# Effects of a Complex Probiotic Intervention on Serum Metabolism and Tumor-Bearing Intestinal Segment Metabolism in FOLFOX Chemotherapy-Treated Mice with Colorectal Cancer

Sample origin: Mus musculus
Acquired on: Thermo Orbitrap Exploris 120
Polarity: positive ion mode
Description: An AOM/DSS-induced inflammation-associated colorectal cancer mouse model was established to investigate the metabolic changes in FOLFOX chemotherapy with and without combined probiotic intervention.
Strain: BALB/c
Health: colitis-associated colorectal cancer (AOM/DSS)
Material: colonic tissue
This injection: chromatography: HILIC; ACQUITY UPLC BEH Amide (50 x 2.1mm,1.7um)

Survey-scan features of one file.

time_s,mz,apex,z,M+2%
15,680.479,2.0e7,1,12
15,663.453,1.2e7,1,12
15,628.194,9.1e6,1,-
15,702.213,9.0e6,1,49
15,736.542,6.9e6,1,13
15,776.232,6.4e6,1,56
15,536.165,5.6e6,1,31
15,610.184,3.3e6,1,-
15,850.250,3.3e6,1,-
16,708.511,1.8e7,1,12
16,429.372,1.6e7,-,-
16,408.293,1.5e7,1,-
16,430.378,8.2e6,1,-
16,812.655,4.9e6,1,20
16,682.540,2.5e6,-,-
16,536.503,2.7e7,1,-
16,530.347,2.7e7,1,7
16,502.316,1.5e7,1,7
16,538.519,1.4e7,1,-
16,564.535,9.9e6,1,12
16,518.493,7.3e6,1,-
16,393.286,7.2e6,-,-
16,485.289,6.3e6,1,-
16,354.336,6.2e6,-,-
16,421.317,4.5e6,-,-
16,338.341,4.0e6,-,-
16,520.509,3.8e6,1,-
16,376.259,3.1e6,-,-
16,592.566,2.3e6,-,-
17,458.347,1.3e7,1,-
17,296.258,7.8e6,-,-
17,884.543,6.6e6,1,-
17,453.167,5.5e6,-,-
17,298.274,4.5e6,1,-
17,352.321,4.4e6,-,-
17,280.263,3.9e6,1,-
17,886.556,3.6e6,-,-
17,860.542,3.2e6,-,-
17,343.331,2.8e6,-,-
17,336.326,2.8e6,-,-
17,399.394,2.6e6,-,-
17,486.378,2.5e6,-,-
17,437.193,2.5e6,1,-
17,341.316,2.4e6,-,-
17,385.273,2.2e6,-,-
17,326.305,2.1e6,1,-
18,460.269,5.0e7,1,5
18,415.211,2.1e7,1,-
18,432.237,1.8e7,1,-
18,546.399,1.6e7,1,-
18,502.373,1.3e7,-,-
18,838.558,7.1e6,1,-
18,272.258,6.1e6,-,-
18,836.543,4.8e6,1,-
18,488.300,4.6e6,-,-
18,265.200,4.2e6,-,-
18,840.573,4.2e6,-,-
18,814.558,3.9e6,1,-
18,812.543,3.3e6,-,-
18,282.227,2.8e6,-,-
18,277.200,2.2e6,-,-
18,146.117,3.0e7,-,-
18,790.558,8.5e6,-,-
18,164.074,8.2e6,-,-
18,792.574,5.5e6,1,-
18,245.186,5.1e6,-,-
18,788.543,3.9e6,1,-
18,339.289,3.5e6,-,-
18,86.096,3.4e6,-,-
18,337.273,2.8e6,-,-
18,384.295,2.1e6,-,-
18,326.253,2.1e6,1,-
19,189.066,3.4e7,1,-
19,237.123,3.2e7,-,-
19,228.195,1.9e7,1,-
19,370.277,1.9e7,-,-
19,74.096,1.7e7,-,-
19,251.185,7.3e6,1,-
19,372.293,5.5e6,-,-
19,309.227,4.6e6,-,-
19,295.211,4.5e6,-,-
19,132.102,4.4e6,-,-
19,340.232,3.8e6,-,-
19,316.223,3.3e6,-,-
19,273.167,3.2e6,-,-
19,255.065,3.1e6,-,-
19,281.149,3.0e6,-,-
19,296.206,2.7e6,-,-
19,159.055,2.6e6,-,-
19,300.289,2.6e6,1,-
19,251.139,2.5e6,-,-
19,161.071,2.3e6,-,-
20,196.097,7.2e6,1,-
20,237.169,5.4e6,-,-
20,174.078,4.8e6,1,-
20,259.151,3.2e6,-,-
20,172.133,2.1e6,-,-
20,281.196,2.6e6,-,-
20,247.165,2.2e6,1,-
21,191.081,1.8e7,1,-
21,74.096,1.8e7,-,-
21,217.154,3.8e6,1,-
21,114.066,2.2e6,-,-
22,189.123,5.3e6,-,-
22,223.154,4.7e6,1,-
22,267.134,2.8e6,1,-
22,245.136,2.3e6,1,-
23,203.139,1.2e7,1,1
23,104.070,1.1e7,1,-
23,325.248,5.5e6,-,-
23,173.071,3.6e6,1,-
24,233.149,8.9e6,1,-
24,253.118,8.6e6,1,-
24,358.368,6.9e6,1,-
24,175.086,3.6e6,-,-
24,303.231,2.7e6,1,-
24,267.180,2.3e6,-,-
24,330.336,1.7e7,1,-
24,370.277,1.5e7,1,4
24,344.261,1.2e7,1,4
24,90.055,8.9e6,-,-
24,409.271,5.4e6,1,-
24,134.081,4.7e6,-,-
24,209.138,4.3e6,-,-
24,372.293,3.0e6,1,-
24,766.559,2.8e6,1,-
24,219.134,2.3e6,1,-
24,231.120,2.3e6,-,-
24,302.305,2.2e6,-,-
24,368.261,2.2e6,1,-
25,330.246,2.1e6,-,-
26,274.273,5.1e8,1,2
26,318.300,7.6e6,1,-
27,74.096,1.9e7,-,-
27,175.107,4.5e6,1,-
28,123.055,1.8e8,1,-
28,195.122,1.3e7,1,-
28,217.104,6.7e6,1,-
28,437.302,6.0e6,1,-
28,127.080,5.4e6,1,-
28,240.180,4.1e6,1,-
28,239.149,5.1e6,1,-
28,411.286,4.6e6,1,-
28,83.060,2.4e6,-,-
28,363.082,2.2e6,1,-
29,161.092,8.3e6,1,-
29,120.065,6.2e6,1,-
30,300.289,1.1e7,1,2
30,282.279,5.8e6,1,-
30,300.201,2.8e6,1,-
30,283.175,2.5e6,1,-
30,191.102,4.7e6,1,-
31,344.228,4.7e6,1,-
31,398.290,2.5e6,1,-
32,187.107,2.8e6,1,-
32,388.254,4.4e6,1,-
33,244.263,4.0e6,1,-
33,86.060,3.3e6,-,-
34,74.096,2.0e7,-,-
34,147.076,7.0e6,1,-
34,177.087,4.8e6,-,-
34,432.280,3.8e6,1,-
34,426.321,2.3e6,1,-
34,145.097,2.3e6,-,-
34,790.573,3.7e7,1,-
34,818.604,2.9e7,1,-
34,854.568,1.6e7,1,-
34,858.599,1.4e7,1,-
34,820.619,1.3e7,1,-
34,816.589,1.1e7,1,-
34,856.581,9.7e6,1,-
34,860.613,7.7e6,1,-
34,864.645,7.2e6,1,-
34,102.128,6.6e6,-,-
34,476.306,3.8e6,-,-
35,834.598,1.2e8,1,-
35,794.604,5.6e7,1,28
35,766.573,4.9e7,1,-
35,832.582,2.9e7,1,-
35,774.542,2.5e7,1,-
35,792.588,2.3e7,1,-
35,776.556,2.0e7,1,30
35,830.568,1.2e7,1,-
35,822.636,7.6e6,1,-
35,862.630,6.1e6,1,-
35,92.845,3.0e6,-,-
35,88.290,2.5e6,-,-
35,85.175,2.2e6,-,-
36,810.598,3.8e8,1,17
36,806.567,1.1e8,1,-
36,808.582,9.2e7,1,-
36,838.629,3.7e7,1,14
36,750.541,2.9e7,1,-
36,768.588,2.9e7,1,24
36,848.555,5.2e6,1,23
36,772.525,3.6e6,1,-
36,89.843,3.6e6,-,-
36,780.589,3.0e6,1,-
36,89.731,2.7e6,-,-
36,828.549,2.3e6,1,-
